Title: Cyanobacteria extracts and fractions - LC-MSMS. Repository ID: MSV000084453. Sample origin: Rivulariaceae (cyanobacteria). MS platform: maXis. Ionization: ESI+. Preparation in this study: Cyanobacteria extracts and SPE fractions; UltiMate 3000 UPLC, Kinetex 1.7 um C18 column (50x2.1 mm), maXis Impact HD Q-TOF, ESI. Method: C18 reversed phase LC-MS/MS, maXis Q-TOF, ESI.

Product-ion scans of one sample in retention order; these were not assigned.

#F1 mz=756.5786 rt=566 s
50-100%: 756.5786
10-50%: 236.1323,524.3929,736.6108,754.5654
0-10%: 184.0513,468.3254,474.3745,478.3497,480.3631,494.3467,496.3600,498.3752,499.3806,525.3964,737.6140,753.5206,753.6105

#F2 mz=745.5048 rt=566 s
50-100%: 745.5042
10-50%: 742.5608,743.5665
0-10%: 141.0305,149.0198,163.0135,173.1318,223.0466,299.0493,355.0609,441.2555,442.2603,443.2708,444.2750,446.3824,465.2561,466.2580,467.2700

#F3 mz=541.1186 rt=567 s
50-100%: 541.1184
0-10%: 147.0406,149.0197,167.0319,169.0302,281.0370,282.0376,283.0359,299.0479,300.0516,301.0478,302.0482,346.9646,361.0132,417.0276,418.0281

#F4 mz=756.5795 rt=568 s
50-100%: 756.5778
10-50%: 236.1325,496.3593,498.3763,736.6110,754.5651
0-10%: 184.0513,468.3275,474.3748,478.3495,494.3440,495.3473,497.3613,499.3806,524.3913,525.3937,737.6175,753.6097

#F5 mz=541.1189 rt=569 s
50-100%: 541.1185
0-10%: 147.0384,169.0327,225.0251,256.2496,281.0393,282.0353,283.0375,283.2609,284.0343,284.2846,299.0497,300.0489,301.0486,302.0507,311.2819,346.9664,417.0324

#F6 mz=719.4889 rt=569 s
50-100%: 719.4877
10-50%: 391.2382
0-10%: 106.9800,141.0289,163.0132,236.1328,237.0618,355.0602,392.2399,393.2412,409.2529,486.3777,491.2730,492.2767,493.2766,716.5343,717.4583,717.5400

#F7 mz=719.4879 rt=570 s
50-100%: 719.4879
10-50%: 391.2368,491.2721,717.5391
0-10%: 141.0303,163.0132,236.1336,355.0621,369.2588,392.2418,435.2775,460.3579,486.3770,492.2761,630.5089,716.5172,716.5739,717.4692

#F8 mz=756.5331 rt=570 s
50-100%: 756.5316
10-50%: 736.6124
0-10%: 115.0815,173.1315,184.0512,236.1320,468.3291,494.3453,496.3583,498.3757,524.3925,650.4827,691.4581,737.6124,753.5446,753.6093,754.5602,754.6207

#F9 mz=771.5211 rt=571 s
50-100%: 771.5205
10-50%: 467.2719,768.5819,769.5826
0-10%: 104.0759,132.0765,141.0289,163.0112,355.0574,465.2574,466.2598,468.2756,469.2864,470.2914,563.3631,687.5090,758.5996,769.5175

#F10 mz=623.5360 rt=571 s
50-100%: 622.0288
10-50%: 115.0567,540.0027
0-10%: 116.0412,237.2047,333.2797,351.2906,352.2782,369.3015,370.3041,373.2730,387.3124,393.9657,455.9807,475.9891,477.9829,558.0164,623.5360

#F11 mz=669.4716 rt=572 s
50-100%: 669.4706
0-10%: 115.0569,133.0711,141.0278,163.0128,237.0648,276.2528,308.2454,391.2375,392.2396,409.2521,426.3277,441.2562,442.2597,587.5073,666.5272,667.4260,667.5250

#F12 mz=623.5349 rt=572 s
50-100%: 622.0284
10-50%: 115.0571,540.0040
0-10%: 133.0711,237.2050,333.2776,351.2918,352.2766,369.3027,370.2225,370.3040,387.3155,393.9617,455.9829,475.9887,477.9846,558.0176,623.5366

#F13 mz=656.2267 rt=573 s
50-100%: 237.0627,654.5317
10-50%: 236.1324,238.0636,444.3269,446.3417
0-10%: 144.0765,163.0352,223.0467,239.0594,311.0878,426.3153,428.3301,445.3336,447.3481,448.3474,566.2561,653.4329

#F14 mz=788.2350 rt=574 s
50-100%: 355.0611
10-50%: 184.0523,223.0451,237.0643,299.0505,356.0628,357.0605,359.0178,371.0929,372.0930,429.0830,717.4690,784.8560,785.1944,785.5550,786.0565,786.5488,788.2366

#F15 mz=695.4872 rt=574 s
50-100%: 695.4877
10-50%: 467.2731
0-10%: 141.0290,163.0119,187.0864,391.2387,392.2404,395.2812,423.3137,441.2542,468.2758,624.4604,651.5354,680.6200,692.4677,692.5464,693.4641,693.5482

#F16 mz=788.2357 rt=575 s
50-100%: 355.0606
10-50%: 223.0456,237.0623,238.0627,281.0381,284.9961,299.0487,341.0072,356.0611,357.0592,359.0198,360.0201,371.0920,372.0936,429.0836,785.5480,786.0532,786.5506

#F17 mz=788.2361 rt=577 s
50-100%: 237.0622,355.0602
10-50%: 223.0458,281.0370,284.9960,299.0490,300.0502,341.0090,356.0616,357.0597,359.0184,371.0926,372.0936,429.0825,430.0832,785.5530,786.0537
0-10%: 445.1139

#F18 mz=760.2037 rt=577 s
50-100%: 223.0457,299.0490,355.0602
10-50%: 224.0460,225.0258,281.0372,284.9960,297.0699,300.0498,356.0616,357.0589,359.0201,371.0919,372.0934,429.0830,756.5803,757.5828
0-10%: 758.5857

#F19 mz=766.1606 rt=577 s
50-100%: 766.1608
10-50%: 357.0591
0-10%: 223.0460,224.0464,225.0365,281.0363,285.9971,286.9945,299.0513,300.0503,301.0461,355.0605,356.0609,358.0591,359.0580,361.0212,373.0894,374.0901

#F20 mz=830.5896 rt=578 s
50-100%: 184.0519,830.5959
0-10%: 86.0623,124.9720,185.0551,239.0779,299.0496,355.0596,356.0629,359.0151,429.0830,502.3493,520.3627,521.3669,725.5155,726.5172,741.5125,828.5740

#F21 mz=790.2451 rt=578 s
50-100%: 237.0622,355.0605
10-50%: 223.0455,238.0634,281.0378,284.9966,299.0493,300.0502,341.0077,356.0611,357.0590,359.0198,360.0203,371.0925,372.0930,429.0828,430.0829
0-10%: 225.0253

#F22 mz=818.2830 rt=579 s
50-100%: 237.0624,238.0635,239.0749
10-50%: 163.0379,167.0325,181.0486,184.0532,225.0260,299.0483,300.0499,311.0873,312.0847,355.0598,356.0616,373.0675,467.0952,541.1184,815.5397

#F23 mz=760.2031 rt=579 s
50-100%: 756.5802,757.5836
10-50%: 223.0455,299.0490,355.0616,758.5872
0-10%: 225.0257,236.1325,281.0363,284.9973,356.0624,371.0924,429.0804,494.3438,496.3611,498.3791,744.6149,757.0337

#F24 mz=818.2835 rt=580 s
50-100%: 237.0632,537.3047,815.5270,816.5342
10-50%: 149.0190,181.0483,184.0512,221.0620,238.0649,299.0484,301.0526,311.0859,355.0611,359.0216,541.1264,649.4807,814.5414,816.6063

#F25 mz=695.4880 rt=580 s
50-100%: 695.4872
10-50%: 467.2721
0-10%: 84.9939,106.9809,141.0296,163.0126,369.2523,391.2380,392.2419,409.2503,468.2757,469.2823,611.4647,680.6200,692.1354,692.4674,692.5495,693.5536

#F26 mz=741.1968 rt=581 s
50-100%: 299.0486,359.0208
10-50%: 147.0401,149.0208,167.0325,184.0510,221.0670,225.0233,239.0796,281.0378,300.0493,301.0470,341.0083,344.9659,355.0622,415.0289,738.5940,739.5585

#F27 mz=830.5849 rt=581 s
50-100%: 184.0518,830.5947
0-10%: 124.9713,185.0554,186.0574,221.0656,239.0777,281.0346,299.0497,355.0605,356.0608,357.0597,359.0180,415.0312,429.0826,520.3613,725.5126,726.5121

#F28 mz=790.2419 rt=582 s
50-100%: 237.0620,299.0486,355.0607,786.5558
10-50%: 184.0520,223.0463,238.0630,281.0374,284.9954,300.0493,356.0613,357.0565,359.0191,371.0938,429.0833,430.0823,563.4663,787.0594

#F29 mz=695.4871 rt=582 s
50-100%: 695.4858
10-50%: 391.2379,467.2748,692.5527,693.5536
0-10%: 117.0613,144.0781,175.1117,380.7450,411.3501,438.2804,445.2974,678.6045,680.6156,692.7977,692.9555,693.2135,693.4589

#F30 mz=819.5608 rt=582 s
50-100%: 819.5636
10-50%: 537.3012
0-10%: 117.0623,299.0462,340.2847,449.2821,509.3064,533.2715,538.3062,539.3076,643.5309,644.5322,649.4775,685.5304,815.5299,816.5348,817.5373,817.6067

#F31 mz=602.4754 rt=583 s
50-100%: 602.4755
10-50%: 362.2577
0-10%: 348.2421,363.2616

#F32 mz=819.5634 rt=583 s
50-100%: 819.5635
10-50%: 537.3020
0-10%: 184.0516,361.2626,475.2980,493.3086,509.3047,538.3069,539.3132,643.5251,644.5288,649.4803,685.5377,752.5520,786.5941,815.5349,816.5406,817.5474

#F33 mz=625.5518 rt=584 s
50-100%: 115.0569,340.2744,622.0292
10-50%: 90.0216,341.2787,351.2916,358.2854,369.3038,540.0033,623.0326,623.5345
0-10%: 233.2101,237.2044,280.2497,352.2788,370.3073,558.0109,624.0349

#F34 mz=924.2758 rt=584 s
50-100%: 355.0606
10-50%: 223.0459,284.9966,299.0498,356.0612,357.0593,359.0198,371.0925,372.0935,429.0826,430.0834,445.1148
0-10%: 281.0370,297.0700,341.0079,360.0193,373.0874,431.0811

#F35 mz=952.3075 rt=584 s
50-100%: 355.0621,433.0685,541.1210,542.1188
10-50%: 237.0620,239.0755,299.0484,341.0057,356.0598,357.0569,359.0210,371.0928,429.0827,430.0814,431.0796,467.0971,543.1191,615.1405

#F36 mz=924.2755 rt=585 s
50-100%: 355.0604
10-50%: 223.0456,281.0374,284.9963,299.0495,341.0080,356.0611,357.0587,359.0192,360.0200,371.0923,372.0930,429.0828,430.0831,445.1142
0-10%: 297.0696,300.0497,373.0862

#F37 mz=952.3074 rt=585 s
50-100%: 355.0612,541.1178
10-50%: 237.0637,239.0764,299.0480,356.0607,357.0611,359.0208,371.0932,429.0855,430.0833,433.0714,434.0686,467.0957,507.0888,542.1188,543.1158,615.1396

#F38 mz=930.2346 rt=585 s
50-100%: 355.0606,356.0618,357.0587,930.2314
10-50%: 223.0443,299.0496,300.0504,301.0473,358.0580,359.0194,360.0204,361.0188,371.0927,372.0931,373.0901,429.0827,430.0839,431.0813

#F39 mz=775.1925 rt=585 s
50-100%: 775.1917
10-50%: 762.6277,772.5757,773.5802
0-10%: 104.0757,132.0754,157.1008,184.0507,355.0617,425.2457,447.2899,500.3924,593.4550,675.4918,691.4937,717.4521,758.5960,760.6184

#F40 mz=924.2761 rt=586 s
50-100%: 355.0605
10-50%: 223.0458,281.0375,284.9965,299.0495,341.0081,356.0611,357.0586,359.0193,371.0927,372.0927,429.0827,430.0833,445.1140
0-10%: 297.0697,360.0198,373.0862,431.0812

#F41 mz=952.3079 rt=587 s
50-100%: 355.0592,541.1189
10-50%: 221.0676,237.0626,239.0784,299.0485,356.0608,359.0200,371.0916,429.0820,430.0812,431.0807,433.0701,467.0980,507.0901,542.1194,543.1183,615.1403

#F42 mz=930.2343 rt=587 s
50-100%: 355.0604,356.0612,357.0586,930.2319
10-50%: 223.0458,284.9970,299.0501,301.0471,358.0591,359.0191,360.0212,361.0176,371.0924,372.0938,373.0901,429.0826,430.0838,431.0813

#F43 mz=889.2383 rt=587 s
50-100%: 239.0790,355.0603,359.0200,429.0834
10-50%: 149.0197,167.0324,221.0656,225.0254,281.0374,284.9970,299.0492,300.0501,341.0065,356.0614,357.0581,360.0198,361.0188,430.0849

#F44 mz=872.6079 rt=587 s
50-100%: 872.6092
10-50%: 104.0763
0-10%: 132.0746,178.0863,184.0526,239.0785,299.0535,355.0604,359.0201,429.0811,621.2711,639.2765,811.4615,868.5703,868.6057,868.9155,869.2565,870.5903

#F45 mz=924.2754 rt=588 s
50-100%: 355.0604
10-50%: 223.0462,281.0374,284.9959,299.0494,341.0077,356.0613,357.0591,359.0190,360.0192,371.0923,372.0931,429.0823,430.0831,445.1140
0-10%: 297.0706,300.0504,431.0815

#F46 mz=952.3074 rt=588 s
50-100%: 237.0618
10-50%: 238.0643,239.0625,355.0595,371.0937,433.0703,467.0984,541.1197,542.1187
0-10%: 299.0505,311.0849,356.0586,359.0178,429.0812,507.0893,543.1166,615.1410,673.2906

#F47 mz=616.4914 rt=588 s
50-100%: 616.4899
0-10%: 90.0221,326.2536,327.2584,334.2303,344.2733,348.2410,349.2417,352.2432,362.2546,413.9755,415.9629,455.9834,540.0024,559.4717,613.5179,614.5082,614.6264

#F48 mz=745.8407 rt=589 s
50-100%: 745.8411
10-50%: 742.5731,743.4858,743.5690
0-10%: 117.0612,187.0899,389.2416,439.2720,443.2796,445.2842,496.8288,504.3271,526.3427,664.4588,681.4414,730.6098,737.5035,743.6578

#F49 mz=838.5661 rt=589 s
50-100%: 838.5654
0-10%: 175.1103,239.0790,241.0742,283.0343,299.0502,301.0456,355.0611,356.0624,357.0598,358.0579,418.0276,564.4749,806.6039,834.6254,835.2519,835.6198,836.6115

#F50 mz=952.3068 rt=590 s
50-100%: 237.0627
10-50%: 238.0642,239.0613,541.1207
0-10%: 163.0373,181.0499,221.0628,223.0458,299.0488,311.0858,312.0876,355.0581,359.0199,433.0668,467.0964,542.1260,543.1194,615.1340

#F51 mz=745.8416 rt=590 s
50-100%: 745.8398
10-50%: 742.5803,743.5810
0-10%: 117.0606,157.0967,381.2263,409.2608,443.2643,459.3176,460.3194,497.3209,555.3592,621.4129,679.4576,680.4747,730.5962,739.4811,743.4843

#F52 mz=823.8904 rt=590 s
50-100%: 823.8907
10-50%: 725.5151
0-10%: 99.0478,117.0606,157.0977,184.0504,285.2330,649.4890,650.4948,726.5155,741.5046,753.5491,763.5551,769.5035,803.5934,804.6026,820.5734,821.6005

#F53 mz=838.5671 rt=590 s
50-100%: 838.5662
10-50%: 357.0579
0-10%: 117.0612,239.0788,241.0782,299.0498,300.0482,301.0464,355.0609,356.0623,358.0586,359.0537,564.4640,790.4844,834.6296,835.2539,835.6100,836.6024

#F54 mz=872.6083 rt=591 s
50-100%: 872.6064
10-50%: 104.0761
0-10%: 73.0100,132.0737,178.0849,239.0758,299.0488,355.0589,356.0595,544.3584,639.2861,811.4610,812.4750,813.4772,853.2498,868.5877,868.9203,869.5731

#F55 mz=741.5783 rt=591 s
50-100%: 741.5789
10-50%: 459.3151
0-10%: 123.0243,151.0237,152.0074,167.0339,169.0356,184.0527,442.2898,460.3179,613.5176,614.5159,696.5510,697.5589,724.5518,725.5483,738.5514,739.5507

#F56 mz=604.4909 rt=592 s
50-100%: 604.4905
10-50%: 348.2389,602.4758
0-10%: 209.0989,237.0967,349.2429,362.2515,601.3924,601.4731

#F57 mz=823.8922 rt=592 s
50-100%: 823.8900
10-50%: 725.5132
0-10%: 117.0619,175.1138,184.0505,233.1571,411.2355,447.2907,649.4868,726.5172,741.5044,752.5432,753.5496,763.5590,764.5602,769.4946,820.6055,821.6063

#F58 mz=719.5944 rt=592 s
50-100%: 130.0223,291.2559,437.3318
10-50%: 129.0381,147.0514,273.2434,292.2582,308.2833,326.2956,419.3207,420.3060,438.3366,455.3442,716.1559,716.4905,716.5665,716.8239,717.5699

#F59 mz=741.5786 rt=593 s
50-100%: 741.5782
10-50%: 459.3159
0-10%: 123.0238,151.0235,169.0356,184.0518,414.2900,442.2899,460.3182,461.3187,613.5156,614.5210,696.5569,697.5602,724.5529,725.5554,726.5576

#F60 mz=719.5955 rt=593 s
50-100%: 130.0224,437.3322
10-50%: 84.0104,129.0379,147.0506,291.2555,292.2605,308.2832,326.2946,420.3066,438.3358,455.3430,716.1526,716.4888,716.5645,716.8236
0-10%: 273.2445,419.3202

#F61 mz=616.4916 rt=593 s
50-100%: 616.4918
10-50%: 362.2579
0-10%: 286.9929,300.0504,326.2578,348.2416,355.0612,356.0616,357.0594,358.0617,363.2631,393.9612,413.9622,477.9908,540.0046,613.5338,614.5379,614.6318

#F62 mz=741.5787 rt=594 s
50-100%: 741.5780
10-50%: 459.3149
0-10%: 123.0244,149.0192,151.0224,152.0057,169.0345,184.0514,442.2863,460.3202,460.9468,613.5167,614.5259,696.5552,697.5554,724.5526,725.5542,739.5706

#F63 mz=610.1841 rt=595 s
50-100%: 355.0603
10-50%: 149.0198,167.0323,221.0663,239.0780,266.9841,281.0379,284.9961,299.0496,356.0613,357.0578,418.9884
0-10%: 147.0403,240.0792,285.9971,300.0492,400.9789,415.0294

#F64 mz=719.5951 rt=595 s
50-100%: 130.0228,716.1558,716.4882
10-50%: 129.0383,147.0508,291.2546,308.2837,326.2959,420.3061,437.3306,460.3570,716.8244,717.1562,717.4871
0-10%: 236.1333,455.3427,716.5595,717.5651

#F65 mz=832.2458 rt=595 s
50-100%: 184.0519
10-50%: 239.0790,299.0484,355.0601,356.0608,830.5851
0-10%: 185.0549,221.0647,225.0246,281.0380,357.0591,359.0186,415.0312,429.0822,520.3628,563.4650,725.5159,726.5148

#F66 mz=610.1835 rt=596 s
50-100%: 355.0602
10-50%: 149.0197,167.0318,221.0662,239.0782,266.9840,281.0373,284.9965,299.0493,300.0505,356.0614,357.0583,418.9879
0-10%: 73.0108,240.0791,285.9969,400.9769,415.0305

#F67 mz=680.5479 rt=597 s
50-100%: 680.5472
10-50%: 446.3427,601.5287
0-10%: 144.0733,184.0517,187.0881,236.1319,428.3315,444.3260,447.3430,452.3290,454.3545,470.3416,471.3464,472.3565,602.5312,677.5204,678.5151

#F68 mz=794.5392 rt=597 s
50-100%: 794.5377
0-10%: 99.0476,175.1108,177.0911,184.0521,194.9814,271.1341,389.2433,431.2676,563.4626,564.4644,565.4714,728.5485,735.4841,791.4952,792.4742,792.5490,792.6258

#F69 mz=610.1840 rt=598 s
50-100%: 355.0605
10-50%: 149.0198,167.0323,221.0663,239.0784,266.9846,281.0370,284.9963,299.0493,300.0500,356.0612,357.0581,400.9777,418.9885
0-10%: 73.0107,240.0792,285.9971,415.0303

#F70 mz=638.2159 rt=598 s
50-100%: 340.2733
10-50%: 90.0215,236.1341,284.9955,310.2973,355.0559,356.0660,358.2869,395.1738,396.1809,428.3380,432.3228,446.3405,474.3798,550.2529,551.2631,552.2708,635.1458

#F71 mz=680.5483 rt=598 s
50-100%: 680.5474
10-50%: 446.3425,601.5263
0-10%: 144.0749,184.0517,187.0881,236.1333,428.3323,444.3246,445.3300,447.3514,452.3315,454.3463,470.3429,472.3586,473.3649,602.5341,678.5120

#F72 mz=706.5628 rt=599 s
50-100%: 706.5634
10-50%: 446.3408,703.5516,704.5481
0-10%: 236.1324,428.3313,447.3448,460.3212,466.3134,470.3445,472.3586,474.3740,478.3547,496.3597,497.3581,702.5453,703.4705,704.4673

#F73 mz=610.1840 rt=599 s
50-100%: 355.0605
10-50%: 149.0200,167.0323,221.0661,239.0786,266.9846,281.0377,284.9964,299.0494,300.0496,356.0611,357.0581,400.9773,418.9893
0-10%: 73.0108,240.0788,285.9970,415.0303

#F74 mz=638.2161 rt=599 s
50-100%: 340.2729,395.1767
10-50%: 97.0699,237.0652,252.1172,283.2543,341.2733,351.2887,355.0625,432.3199,446.3370,447.3485,553.2770,635.1583,635.4359,635.5349,636.1435,636.4218
